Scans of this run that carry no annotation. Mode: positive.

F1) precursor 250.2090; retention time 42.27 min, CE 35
data = [(101.863, 7), (115.052, 14), (116.077, 27), (116.948, 7), (173.165, 21), (174.025, 55), (175.884, 8), (194.199, 8), (204.150, 16), (208.801, 100), (226.798, 22), (232.135, 29), (232.971, 37), (233.922, 12)]

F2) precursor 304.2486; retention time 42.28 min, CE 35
data = [(103.003, 7), (172.023, 6), (183.051, 49), (198.880, 7), (223.282, 10), (228.229, 11), (240.991, 76), (244.219, 6), (245.175, 7), (259.203, 26), (262.844, 61), (268.338, 19), (286.068, 65), (286.844, 100)]

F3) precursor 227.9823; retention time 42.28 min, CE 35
data = [(123.009, 2), (144.140, 1), (170.004, 6), (171.046, 3), (181.906, 4), (186.956, 100), (191.150, 7), (192.022, 2), (193.003, 2), (199.111, 2), (200.230, 2), (209.127, 11), (210.120, 13), (211.211, 4)]

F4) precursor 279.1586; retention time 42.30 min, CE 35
data = [(112.970, 1), (149.001, 30), (166.996, 4), (181.000, 1), (201.173, 2), (203.181, 1), (204.846, 100), (223.182, 1), (232.921, 3), (237.149, 3), (261.102, 9)]

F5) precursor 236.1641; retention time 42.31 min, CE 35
data = [(150.954, 9), (166.004, 100), (180.191, 1), (221.026, 4)]

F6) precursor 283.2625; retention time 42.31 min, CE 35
data = [(93.000, 5), (95.058, 23), (109.069, 16), (121.099, 11), (134.985, 19), (149.026, 12), (163.108, 10), (165.006, 6), (177.094, 5), (191.152, 8), (241.110, 8), (242.047, 7), (247.209, 43), (265.271, 100)]

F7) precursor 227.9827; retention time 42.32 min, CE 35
data = [(90.931, 2), (116.153, 1), (135.042, 2), (164.835, 1), (169.059, 6), (170.222, 1), (182.204, 3), (186.955, 100), (191.224, 7), (192.129, 2), (199.233, 1), (209.217, 10), (210.155, 12), (211.225, 3)]

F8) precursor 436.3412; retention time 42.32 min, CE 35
data = [(149.960, 2), (208.884, 3), (239.251, 4), (309.024, 3), (377.299, 3), (378.205, 18), (391.340, 38), (392.042, 100), (393.446, 3), (394.845, 6), (395.957, 8), (402.178, 9), (419.329, 9), (421.147, 15)]

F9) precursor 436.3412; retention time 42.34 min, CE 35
data = [(149.097, 4), (278.860, 2), (339.714, 3), (341.068, 1), (383.122, 1), (390.479, 17), (391.116, 100), (395.002, 2), (418.133, 2)]

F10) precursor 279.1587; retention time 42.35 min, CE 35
data = [(84.968, 2), (107.148, 2), (148.948, 35), (167.010, 7), (179.077, 2), (201.085, 2), (205.016, 100), (216.161, 2), (221.194, 2), (222.968, 2), (232.748, 3), (234.897, 2), (261.106, 13), (264.022, 3)]

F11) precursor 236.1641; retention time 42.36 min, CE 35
data = [(150.996, 9), (166.029, 100), (180.223, 1), (221.277, 2)]

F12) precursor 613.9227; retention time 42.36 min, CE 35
data = [(357.194, 49), (357.884, 24), (413.508, 28), (457.296, 52), (509.886, 36), (515.823, 27), (525.638, 41), (534.360, 100), (551.285, 21), (554.340, 43), (560.070, 47), (567.993, 40), (595.601, 73)]

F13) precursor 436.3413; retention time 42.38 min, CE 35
data = [(148.984, 1), (260.742, 2), (354.893, 2), (377.975, 1), (391.022, 100), (391.799, 1), (393.680, 1), (418.515, 3), (419.360, 2)]

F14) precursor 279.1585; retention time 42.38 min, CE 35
data = [(121.140, 1), (149.009, 19), (161.211, 1), (167.067, 2), (204.882, 100), (232.893, 2), (234.957, 1), (237.995, 2), (243.275, 3), (261.162, 8), (261.982, 1)]

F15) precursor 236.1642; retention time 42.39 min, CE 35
data = [(151.011, 8), (166.002, 100), (179.168, 1), (180.100, 2), (221.101, 3)]

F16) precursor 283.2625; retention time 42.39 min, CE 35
data = [(95.045, 20), (107.003, 6), (108.963, 11), (120.994, 12), (123.018, 6), (135.134, 17), (149.030, 15), (163.084, 13), (177.164, 10), (213.100, 8), (241.100, 6), (247.247, 52), (265.213, 100), (267.144, 6)]

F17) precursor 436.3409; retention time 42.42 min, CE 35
data = [(149.117, 4), (260.145, 3), (263.269, 1), (336.018, 2), (373.417, 2), (375.139, 1), (377.199, 1), (390.958, 100), (393.150, 1), (393.804, 1), (418.333, 4), (419.311, 2)]

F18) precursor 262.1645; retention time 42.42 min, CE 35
data = [(181.069, 5), (199.148, 4), (202.066, 4), (203.013, 4), (204.147, 4), (206.079, 14), (215.985, 14), (216.947, 5), (218.042, 7), (219.133, 4), (227.101, 24), (233.839, 3), (245.091, 100), (246.986, 10)]

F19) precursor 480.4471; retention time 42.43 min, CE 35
data = [(221.976, 25), (348.260, 68), (357.234, 24), (360.388, 28), (366.235, 31), (377.317, 36), (411.369, 25), (434.717, 100), (438.844, 55), (444.190, 69), (450.965, 50), (461.918, 41), (463.228, 35), (469.813, 62)]

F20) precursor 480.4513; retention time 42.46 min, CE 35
data = [(167.149, 10), (190.878, 52), (306.144, 11), (315.923, 10), (393.171, 22), (404.449, 18), (408.093, 16), (420.183, 26), (421.447, 9), (433.913, 18), (445.009, 74), (451.694, 11), (462.469, 100), (463.888, 22)]

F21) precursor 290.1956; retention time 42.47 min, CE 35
data = [(146.066, 4), (169.018, 10), (177.138, 4), (183.153, 4), (184.931, 9), (197.013, 3), (227.146, 45), (230.842, 3), (241.080, 9), (248.727, 13), (254.038, 6), (255.062, 21), (271.970, 27), (273.064, 100)]

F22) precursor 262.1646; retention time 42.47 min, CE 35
data = [(86.020, 5), (87.956, 4), (172.172, 6), (197.856, 5), (202.156, 7), (203.047, 4), (209.221, 5), (216.057, 20), (221.099, 24), (226.254, 7), (227.209, 9), (240.166, 7), (245.055, 100), (247.313, 9)]

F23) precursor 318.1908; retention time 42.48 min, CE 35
data = [(155.002, 9), (199.218, 14), (207.230, 16), (236.980, 14), (254.972, 24), (262.295, 13), (269.233, 14), (272.937, 60), (276.714, 53), (282.200, 14), (283.200, 22), (287.029, 8), (300.064, 100), (301.009, 58)]

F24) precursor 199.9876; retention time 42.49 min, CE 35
data = [(82.024, 1), (82.952, 2), (84.001, 2), (96.928, 3), (98.073, 3), (99.984, 1), (108.056, 2), (111.057, 3), (112.119, 2), (125.019, 1), (158.926, 100), (181.145, 3), (182.046, 4), (183.018, 4)]

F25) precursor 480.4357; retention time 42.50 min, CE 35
data = [(169.895, 30), (225.010, 84), (253.945, 26), (291.244, 27), (381.247, 57), (404.174, 51), (421.431, 100), (433.740, 95), (435.796, 28), (437.523, 50), (438.830, 60), (441.413, 42), (461.990, 40), (463.007, 76)]

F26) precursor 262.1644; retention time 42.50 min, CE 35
data = [(106.051, 3), (115.880, 14), (201.966, 3), (203.037, 18), (206.080, 15), (207.127, 3), (216.023, 15), (216.992, 5), (220.968, 18), (227.244, 17), (238.929, 4), (244.185, 78), (245.031, 100), (247.186, 9)]

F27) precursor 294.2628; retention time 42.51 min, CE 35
data = [(173.066, 2), (182.158, 1), (195.123, 2), (231.036, 3), (249.107, 100), (253.040, 2), (258.248, 2), (259.115, 2), (266.886, 2), (270.965, 1), (274.108, 1), (276.182, 10), (277.100, 3)]

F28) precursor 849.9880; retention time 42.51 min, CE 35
data = [(832.862, 53), (838.309, 100)]

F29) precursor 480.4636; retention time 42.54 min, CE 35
data = [(143.176, 19), (200.919, 33), (250.121, 18), (283.914, 49), (287.262, 20), (343.099, 27), (368.204, 25), (395.414, 25), (417.141, 61), (435.057, 20), (439.121, 100), (445.400, 30), (449.334, 29), (462.795, 52)]

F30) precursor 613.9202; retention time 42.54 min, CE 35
data = [(261.235, 36), (299.041, 18), (358.115, 28), (404.133, 21), (408.304, 15), (481.123, 45), (487.829, 24), (518.692, 13), (534.016, 18), (576.101, 20), (577.988, 100), (588.288, 15), (595.526, 60), (596.537, 82)]

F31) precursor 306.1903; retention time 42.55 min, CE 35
data = [(97.086, 8), (184.159, 11), (198.880, 9), (201.023, 10), (225.168, 10), (243.131, 49), (257.204, 9), (260.109, 8), (260.926, 45), (263.076, 10), (264.957, 12), (271.227, 9), (288.158, 95), (289.113, 100)]

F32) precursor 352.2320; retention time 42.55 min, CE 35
data = [(123.141, 5), (125.070, 5), (131.031, 17), (155.096, 5), (234.069, 6), (263.207, 7), (288.745, 14), (292.980, 7), (307.235, 5), (309.896, 6), (311.139, 7), (319.787, 7), (334.194, 100), (335.052, 9)]

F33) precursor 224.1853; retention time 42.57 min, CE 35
data = [(120.992, 1), (153.900, 2), (173.897, 1), (178.085, 4), (182.879, 76), (200.841, 2), (207.000, 100), (208.026, 11), (210.097, 1)]

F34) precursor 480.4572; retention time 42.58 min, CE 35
data = [(156.902, 14), (222.911, 23), (253.233, 15), (286.930, 19), (362.994, 17), (396.353, 16), (418.499, 23), (424.866, 18), (433.988, 26), (436.240, 19), (444.131, 26), (462.117, 100), (462.758, 79), (463.460, 39)]

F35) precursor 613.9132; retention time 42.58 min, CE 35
data = [(371.016, 35), (479.838, 74), (518.187, 100), (551.161, 29), (553.617, 48), (567.718, 45), (572.651, 35), (579.252, 61), (580.189, 35), (595.500, 45)]

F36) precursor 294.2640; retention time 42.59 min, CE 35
data = [(173.128, 2), (221.172, 1), (231.101, 6), (236.227, 1), (249.108, 100), (253.014, 2), (253.985, 1), (276.226, 8), (277.099, 5), (285.159, 1)]

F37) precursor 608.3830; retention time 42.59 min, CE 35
data = [(221.056, 3), (328.339, 1), (333.239, 1), (353.012, 2), (397.179, 1), (441.100, 2), (484.804, 2), (510.357, 2), (529.445, 1), (547.177, 2), (589.947, 3), (591.186, 100), (593.587, 1)]

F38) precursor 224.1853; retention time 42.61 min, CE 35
data = [(178.174, 2), (182.924, 70), (193.074, 2), (195.957, 1), (200.801, 4), (207.073, 100), (208.094, 11)]

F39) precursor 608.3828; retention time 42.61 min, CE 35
data = [(309.140, 1), (441.032, 1), (503.233, 1), (509.735, 1), (536.792, 1), (547.309, 2), (591.173, 100), (596.865, 1)]

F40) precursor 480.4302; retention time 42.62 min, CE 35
data = [(193.112, 41), (271.193, 31), (350.026, 23), (388.357, 57), (393.035, 29), (407.941, 21), (417.261, 80), (421.199, 25), (438.827, 44), (442.284, 25), (455.412, 19), (461.844, 100), (462.736, 68), (463.343, 62)]

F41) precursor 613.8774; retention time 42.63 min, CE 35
data = [(338.318, 100), (352.269, 25), (485.151, 44), (516.439, 60), (553.599, 25), (567.425, 56), (595.806, 34), (596.616, 92)]

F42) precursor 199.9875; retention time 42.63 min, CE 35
data = [(68.938, 2), (81.038, 2), (82.898, 3), (84.010, 3), (94.066, 1), (97.017, 3), (98.031, 1), (108.008, 2), (111.091, 3), (112.020, 1), (158.884, 100), (181.117, 3), (182.036, 5), (183.023, 2)]

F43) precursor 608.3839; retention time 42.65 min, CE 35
data = [(309.037, 2), (353.065, 2), (397.235, 2), (503.169, 1), (529.034, 1), (547.166, 2), (573.183, 1), (591.249, 100)]

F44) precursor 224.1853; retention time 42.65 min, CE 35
data = [(165.015, 3), (178.056, 2), (182.903, 68), (195.946, 2), (200.813, 3), (205.887, 4), (207.078, 100), (208.039, 6)]

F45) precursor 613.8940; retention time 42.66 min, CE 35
data = [(270.183, 91), (281.346, 59), (334.171, 32), (349.190, 32), (358.136, 32), (370.783, 40), (425.185, 66), (446.155, 48), (455.296, 46), (463.805, 29), (550.309, 44), (571.484, 49), (578.170, 48), (595.778, 100)]

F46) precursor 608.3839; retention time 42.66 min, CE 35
data = [(177.064, 1), (397.479, 1), (398.167, 1), (416.081, 1), (486.137, 2), (548.500, 1), (591.108, 5), (592.301, 100), (593.357, 4)]

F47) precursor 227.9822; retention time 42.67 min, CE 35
data = [(95.041, 3), (96.981, 2), (135.157, 3), (165.054, 4), (169.111, 2), (169.880, 4), (185.114, 2), (186.914, 100), (191.231, 5), (192.170, 2), (206.916, 2), (209.018, 9), (210.038, 11), (211.099, 4)]

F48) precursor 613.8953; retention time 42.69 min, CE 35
data = [(224.085, 13), (269.176, 24), (502.092, 57), (515.957, 13), (534.153, 12), (542.270, 41), (552.347, 31), (567.792, 27), (576.105, 16), (595.814, 23), (597.163, 34), (601.906, 100)]

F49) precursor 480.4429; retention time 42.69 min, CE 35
data = [(213.172, 32), (300.689, 14), (391.126, 13), (402.390, 14), (421.381, 13), (422.315, 24), (439.001, 32), (444.959, 26), (461.872, 100), (463.107, 51)]

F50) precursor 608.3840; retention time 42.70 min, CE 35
data = [(178.058, 3), (354.113, 2), (355.146, 3), (398.253, 1), (459.911, 3), (479.208, 2), (486.238, 2), (548.265, 5), (562.814, 2), (564.531, 1), (571.864, 2), (591.339, 4), (592.247, 100), (593.430, 3)]

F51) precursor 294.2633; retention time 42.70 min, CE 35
data = [(100.881, 1), (157.019, 1), (173.002, 2), (174.879, 2), (221.211, 1), (230.792, 4), (249.109, 100), (252.987, 4), (257.939, 1), (258.797, 2), (276.195, 9), (277.133, 5)]

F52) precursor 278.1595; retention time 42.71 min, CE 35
data = [(152.002, 5), (173.055, 5), (201.058, 13), (204.111, 8), (214.940, 51), (221.171, 5), (231.923, 11), (232.941, 27), (235.039, 19), (236.156, 67), (236.941, 15), (242.901, 24), (260.014, 39), (260.917, 100)]

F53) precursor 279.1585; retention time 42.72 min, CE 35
data = [(148.987, 30), (166.985, 5), (200.934, 2), (204.902, 100), (219.204, 1), (220.018, 1), (221.278, 2), (235.113, 2), (237.089, 2), (237.965, 2), (261.086, 7), (262.124, 2), (263.199, 1)]

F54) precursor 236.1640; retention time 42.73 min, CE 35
data = [(151.042, 8), (166.032, 100), (180.023, 1), (218.090, 1), (221.108, 3)]

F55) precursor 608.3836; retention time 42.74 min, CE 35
data = [(178.226, 1), (221.132, 3), (222.070, 2), (309.178, 2), (442.456, 1), (449.302, 1), (486.147, 3), (504.361, 5), (529.051, 2), (547.939, 2), (548.561, 3), (562.612, 2), (591.739, 14), (592.388, 100)]

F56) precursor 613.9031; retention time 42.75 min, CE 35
data = [(251.962, 12), (283.334, 19), (355.161, 46), (357.252, 27), (369.152, 36), (511.362, 100), (568.080, 22), (571.009, 39), (576.008, 26), (586.097, 42), (588.755, 39), (595.643, 47), (598.642, 43)]

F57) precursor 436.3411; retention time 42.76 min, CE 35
data = [(149.083, 3), (183.222, 1), (260.241, 2), (306.288, 1), (373.163, 1), (376.414, 2), (389.306, 1), (391.172, 100), (396.460, 1), (401.092, 2), (415.790, 1), (418.381, 7)]

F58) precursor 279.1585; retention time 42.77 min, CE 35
data = [(148.989, 39), (161.019, 2), (166.996, 6), (180.971, 2), (201.137, 2), (205.016, 100), (221.248, 4), (233.152, 3), (234.954, 3), (236.202, 2), (237.138, 3), (237.741, 3), (261.139, 14), (261.970, 2)]

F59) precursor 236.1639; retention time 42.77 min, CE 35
data = [(151.007, 8), (166.021, 100), (180.140, 1), (221.098, 4)]

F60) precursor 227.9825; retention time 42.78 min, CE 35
data = [(135.107, 2), (165.096, 1), (169.021, 6), (169.915, 2), (176.917, 1), (182.818, 1), (186.928, 100), (191.157, 4), (199.983, 1), (207.133, 1), (209.084, 7), (210.118, 7)]

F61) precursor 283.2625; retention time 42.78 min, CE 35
data = [(94.955, 15), (109.045, 16), (120.973, 8), (123.131, 9), (135.122, 16), (149.151, 14), (155.006, 6), (163.130, 10), (191.110, 8), (213.256, 7), (241.025, 17), (247.277, 36), (265.083, 100), (266.945, 6)]

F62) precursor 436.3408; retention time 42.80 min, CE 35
data = [(148.838, 8), (239.204, 1), (260.299, 2), (315.025, 1), (355.147, 1), (373.129, 1), (377.969, 1), (390.291, 13), (391.012, 100), (395.026, 1), (418.489, 4), (426.797, 1)]

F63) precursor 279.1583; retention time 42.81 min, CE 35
data = [(94.931, 2), (143.148, 2), (149.034, 26), (167.080, 5), (179.080, 2), (201.002, 2), (204.988, 100), (215.234, 3), (219.180, 5), (221.244, 3), (222.921, 2), (238.061, 2), (243.269, 5), (261.187, 17)]

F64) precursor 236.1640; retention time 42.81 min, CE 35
data = [(150.986, 9), (166.038, 100), (180.135, 1), (221.094, 3)]

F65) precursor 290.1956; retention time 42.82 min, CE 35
data = [(169.109, 12), (172.220, 4), (184.958, 10), (217.107, 2), (227.011, 45), (234.059, 3), (244.270, 6), (244.927, 21), (249.053, 3), (252.047, 3), (255.065, 7), (259.116, 6), (272.197, 21), (273.062, 100)]

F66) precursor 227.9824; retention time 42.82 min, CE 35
data = [(108.987, 3), (111.136, 1), (130.007, 1), (169.051, 7), (170.122, 2), (182.070, 2), (185.109, 2), (186.944, 100), (191.097, 2), (192.029, 3), (193.060, 1), (209.167, 7), (210.112, 7), (211.107, 1)]

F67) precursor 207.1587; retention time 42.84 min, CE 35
data = [(82.872, 2), (88.872, 25), (107.054, 3), (118.898, 2), (123.048, 2), (132.925, 45), (137.132, 1), (145.055, 30), (151.071, 100), (160.883, 2), (163.101, 1), (165.125, 2), (165.964, 2), (189.140, 7)]

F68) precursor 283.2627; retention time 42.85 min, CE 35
data = [(95.083, 16), (109.035, 13), (121.109, 6), (123.103, 10), (135.139, 17), (149.125, 16), (151.085, 8), (163.058, 8), (213.158, 6), (225.128, 8), (241.214, 9), (247.165, 34), (265.244, 100), (267.030, 9)]

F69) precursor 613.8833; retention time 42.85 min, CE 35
data = [(306.839, 100), (333.210, 27), (358.257, 24), (406.807, 15), (450.231, 29), (458.070, 19), (464.967, 23), (569.635, 10), (572.062, 33), (595.504, 64)]

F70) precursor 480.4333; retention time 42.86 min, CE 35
data = [(286.061, 9), (348.986, 8), (391.835, 8), (419.848, 31), (427.410, 14), (433.985, 14), (434.795, 6), (444.102, 35), (445.062, 32), (445.694, 7), (455.271, 19), (462.144, 100), (463.099, 11), (469.671, 25)]

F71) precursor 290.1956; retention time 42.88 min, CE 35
data = [(112.924, 2), (153.110, 2), (167.129, 2), (169.069, 11), (185.033, 9), (227.116, 44), (228.996, 2), (237.084, 2), (245.175, 8), (248.932, 3), (255.165, 4), (262.119, 2), (271.762, 8), (273.034, 100)]

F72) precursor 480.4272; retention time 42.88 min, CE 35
data = [(271.015, 28), (279.864, 44), (377.058, 37), (383.056, 34), (388.263, 25), (390.115, 27), (419.910, 25), (421.875, 74), (424.239, 28), (434.210, 38), (436.122, 32), (444.716, 45), (447.193, 47), (462.154, 100)]

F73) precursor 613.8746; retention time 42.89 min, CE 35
data = [(356.907, 55), (358.236, 43), (515.817, 28), (556.816, 100), (558.156, 21), (567.321, 28), (595.469, 73), (596.597, 21)]

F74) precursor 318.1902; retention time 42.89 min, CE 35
data = [(183.012, 15), (197.071, 24), (210.955, 16), (214.832, 17), (255.135, 78), (268.976, 21), (272.307, 51), (273.003, 15), (276.243, 33), (277.017, 56), (282.171, 22), (283.112, 64), (300.166, 100), (301.078, 97)]

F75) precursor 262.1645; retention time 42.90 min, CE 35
data = [(116.034, 4), (172.007, 7), (184.960, 3), (201.929, 5), (203.169, 6), (205.999, 7), (216.158, 13), (217.093, 12), (219.219, 4), (220.948, 19), (226.864, 13), (243.826, 14), (244.892, 100), (247.083, 22)]

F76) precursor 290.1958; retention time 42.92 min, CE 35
data = [(169.173, 9), (177.840, 2), (184.923, 7), (226.829, 45), (237.079, 3), (241.179, 2), (244.222, 1), (244.939, 13), (247.292, 1), (249.139, 2), (260.304, 2), (272.267, 18), (273.015, 100), (281.352, 2)]

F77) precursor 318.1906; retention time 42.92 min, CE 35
data = [(119.072, 12), (184.857, 9), (237.169, 14), (255.061, 75), (269.193, 8), (272.096, 17), (273.107, 72), (276.899, 24), (282.227, 25), (283.236, 16), (290.122, 13), (300.192, 82), (301.138, 100), (303.165, 13)]

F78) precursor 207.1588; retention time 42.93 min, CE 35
data = [(88.990, 27), (100.869, 3), (107.130, 3), (132.982, 55), (137.142, 2), (145.079, 40), (147.124, 2), (149.053, 3), (151.066, 100), (162.942, 2), (165.974, 2), (179.138, 4), (189.114, 10), (190.837, 2)]

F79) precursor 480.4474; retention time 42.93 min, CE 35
data = [(237.239, 25), (242.048, 52), (307.740, 37), (350.321, 24), (355.270, 32), (367.983, 27), (413.245, 73), (417.106, 26), (434.066, 22), (438.025, 27), (453.467, 31), (457.865, 84), (462.249, 94), (463.147, 100)]

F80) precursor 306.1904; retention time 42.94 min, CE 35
data = [(96.982, 12), (165.214, 14), (183.055, 11), (185.080, 11), (225.241, 32), (243.094, 62), (246.305, 17), (255.226, 16), (259.998, 40), (261.149, 62), (264.877, 45), (271.006, 25), (288.207, 93), (289.053, 100)]

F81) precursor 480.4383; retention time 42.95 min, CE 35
data = [(249.867, 35), (315.235, 38), (324.068, 29), (345.708, 52), (361.680, 86), (370.792, 66), (379.149, 50), (382.151, 77), (391.989, 31), (414.071, 36), (420.441, 100), (435.132, 45), (444.111, 37), (463.063, 56)]

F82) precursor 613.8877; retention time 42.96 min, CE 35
data = [(267.834, 15), (357.093, 16), (466.182, 16), (477.722, 13), (483.818, 40), (576.966, 20), (595.438, 100), (597.398, 33)]

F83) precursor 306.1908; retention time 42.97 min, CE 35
data = [(111.924, 7), (115.138, 9), (139.071, 14), (184.915, 11), (225.034, 19), (243.198, 71), (246.884, 14), (260.134, 45), (260.966, 51), (264.108, 7), (264.875, 42), (278.914, 8), (288.288, 74), (289.034, 100)]

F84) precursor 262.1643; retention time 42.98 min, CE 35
data = [(116.001, 9), (172.084, 4), (188.193, 5), (198.896, 6), (201.071, 4), (203.168, 5), (216.149, 13), (217.138, 8), (219.046, 5), (220.958, 12), (226.958, 13), (243.816, 23), (245.036, 100), (247.174, 8)]

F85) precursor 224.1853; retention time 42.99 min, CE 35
data = [(165.005, 2), (177.944, 3), (179.075, 2), (180.024, 2), (182.860, 73), (196.172, 1), (200.808, 7), (207.032, 100), (208.108, 7)]

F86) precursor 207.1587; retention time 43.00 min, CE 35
data = [(88.917, 21), (101.016, 2), (107.111, 2), (132.955, 48), (135.041, 1), (145.040, 31), (148.986, 2), (151.037, 100), (161.162, 1), (165.827, 2), (179.230, 1), (189.183, 12), (190.944, 1)]

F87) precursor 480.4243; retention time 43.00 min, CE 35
data = [(146.087, 34), (226.175, 42), (287.229, 32), (307.131, 52), (328.306, 27), (367.207, 52), (375.254, 25), (421.289, 61), (433.955, 52), (436.512, 25), (444.980, 48), (456.457, 25), (462.251, 100), (467.969, 43)]

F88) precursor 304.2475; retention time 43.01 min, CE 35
data = [(140.973, 3), (171.126, 3), (183.117, 18), (199.024, 5), (223.245, 3), (241.169, 21), (257.169, 3), (259.164, 21), (262.987, 31), (263.789, 4), (269.068, 14), (280.899, 3), (286.129, 39), (287.014, 100)]

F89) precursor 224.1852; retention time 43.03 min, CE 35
data = [(173.947, 1), (178.062, 3), (179.147, 1), (179.952, 2), (182.847, 68), (196.121, 1), (207.052, 100), (208.105, 9), (209.966, 1)]

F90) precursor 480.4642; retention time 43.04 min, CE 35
data = [(334.156, 26), (348.960, 30), (358.846, 43), (391.359, 25), (405.380, 21), (419.340, 33), (421.272, 45), (423.850, 30), (434.899, 38), (450.272, 41), (456.650, 20), (458.180, 30), (462.187, 100), (463.443, 23)]

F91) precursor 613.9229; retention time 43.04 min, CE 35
data = [(358.034, 62), (439.153, 50), (455.327, 100), (499.924, 66), (588.842, 46), (596.731, 66)]

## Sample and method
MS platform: LTQ-FT (Thermo Fisher Scientific)
This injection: blank or medium control
Data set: LC-MS analysis of parsley
